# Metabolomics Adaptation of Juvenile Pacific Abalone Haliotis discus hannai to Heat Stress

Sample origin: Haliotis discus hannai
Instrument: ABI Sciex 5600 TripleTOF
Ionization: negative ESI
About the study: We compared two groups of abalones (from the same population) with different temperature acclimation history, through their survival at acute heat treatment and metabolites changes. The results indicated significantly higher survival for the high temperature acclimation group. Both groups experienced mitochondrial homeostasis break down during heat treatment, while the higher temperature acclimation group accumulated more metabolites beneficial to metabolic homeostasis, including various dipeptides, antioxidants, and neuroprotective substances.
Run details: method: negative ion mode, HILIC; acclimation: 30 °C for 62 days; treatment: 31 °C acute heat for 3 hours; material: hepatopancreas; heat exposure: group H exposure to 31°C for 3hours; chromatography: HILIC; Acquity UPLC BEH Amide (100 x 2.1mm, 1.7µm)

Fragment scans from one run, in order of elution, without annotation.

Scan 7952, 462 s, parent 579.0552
# intense (above 25% of base peak)
403.003 78.959 126.904 141.014 378.097 384.965 561.149 59.013 81.954 83.011 111.019 113.024 124.015 145.044 147.017 157.004 158.917 175.023 177.063 387.210 410.118 413.197 434.146 446.303 452.224 453.157 456.307 457.181 481.193 497.268 503.654 519.030 533.103 533.226 535.224 537.658

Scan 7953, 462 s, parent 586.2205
# intense (above 25% of base peak)
133.989 272.092 323.024 371.212 568.142 59.012 77.041 118.048 124.003 125.021 128.045 130.050 143.050 154.051 155.045 157.013 160.032 161.036 175.023 311.091 314.005 355.084 373.118 395.223 400.108 405.206 410.126 416.073 423.253 445.961 446.089 471.174 475.062 487.009 499.182 524.175

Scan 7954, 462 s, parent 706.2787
# intense (above 25% of base peak)
586.210 646.748 179.056 443.144 605.184 71.011 100.041 161.025 221.057 383.117 545.146 587.164 624.102 628.170 644.295 662.311 697.274 73.035 78.957 96.969 107.039 125.041 141.017 603.294 608.473 615.251 616.706 625.092 625.739 626.203 626.410 637.170 643.346 646.130 646.530 676.214

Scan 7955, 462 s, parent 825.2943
# intense (above 25% of base peak)
323.102 341.099 443.129 503.174 587.177 161.047 485.144 545.166 665.222 693.198
# moderate (5-25%)
179.060 351.089 369.095 383.131 425.117 471.126 531.151 706.231 745.175 765.086 777.148 781.212 113.020 675.260 682.973 697.271 699.187 704.794 704.999 706.070 706.683 725.943 749.255 755.163 777.700 779.261

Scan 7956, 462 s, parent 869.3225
# intense (above 25% of base peak)
323.115 503.171 351.089 545.172 665.193 694.224 807.419 825.270 829.696 59.013 141.010 190.086 301.026 333.147 341.110 363.169 399.091 423.088 718.526 719.103 719.234 742.125 745.156 747.306 747.878 749.259 749.451 755.661 781.192 781.349 787.016 789.261 795.071 807.315 809.133 809.276

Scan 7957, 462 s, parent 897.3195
# intense (above 25% of base peak)
869.309 645.180 101.022 142.054 161.132 199.979 273.031 283.141 287.139 295.005 326.037 341.998 391.060 406.033 409.105 477.003 717.265 718.413 719.623 723.976 724.592 755.252 755.372 771.119 773.861 777.023 777.195 800.978 809.029 817.167 836.137 837.194 853.238 857.261 857.771 865.936

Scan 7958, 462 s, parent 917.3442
# intense (above 25% of base peak)
897.288 881.292 88.993 282.151 318.133 335.130 368.982 400.108 469.121 483.319 491.095 497.055 500.112 563.092 584.011 595.262 660.089 670.994 675.085 681.160 681.981 783.354 785.696 788.791 798.237 840.609 847.873 855.184 857.027 865.332 866.304 873.159 875.270 875.852 877.283 877.795

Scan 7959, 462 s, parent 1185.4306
# intense (above 25% of base peak)
917.263 1125.255 467.056 501.137 534.151 702.233 746.230 869.326 917.131 943.128 952.074 966.394 1011.021 1028.207 1034.566 1064.036 1065.136 1065.912 1069.411 1092.596 1099.314 1106.856 1109.696 1116.654 1141.411 1167.678 1175.475

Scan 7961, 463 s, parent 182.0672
# intense (above 25% of base peak)
78.956 94.035 59.011 60.018 108.030 113.129 119.955 137.014

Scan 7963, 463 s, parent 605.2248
# intense (above 25% of base peak)
545.163 605.219 161.039 383.120 601.156
# moderate (5-25%)
89.026 113.030 325.106 341.105 411.072 424.922 485.079 523.111 561.229 587.014 587.123 173.002 177.025 179.066 187.024 215.071 244.080 252.993 255.100 260.074 373.102 424.326 431.243 445.089 461.500 463.137 474.337 489.036 497.968 506.515 508.265

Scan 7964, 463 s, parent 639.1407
# intense (above 25% of base peak)
417.031 224.971 355.018 373.040 507.050 578.982 605.160 61.984 88.987 99.005 114.058 120.970 130.059 132.046 158.006 175.029 207.047 259.012 274.110 285.002 294.988 427.789 439.071 474.113 475.066 475.182 477.172 499.097 500.945 512.154 519.021 530.999 541.265 542.151 557.055 567.341

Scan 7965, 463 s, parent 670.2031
# intense (above 25% of base peak)
670.208
# moderate (5-25%)
141.032 437.123 514.000 639.122 652.137 668.034 96.965 218.007 221.089 233.140 239.065 299.150 300.147 313.167 314.098 322.068 324.134 328.055 335.102 343.059 373.037 376.991 399.189 506.006 507.062 536.001 538.626 546.262 550.016 551.253 564.153 589.679 595.059 604.172 609.066
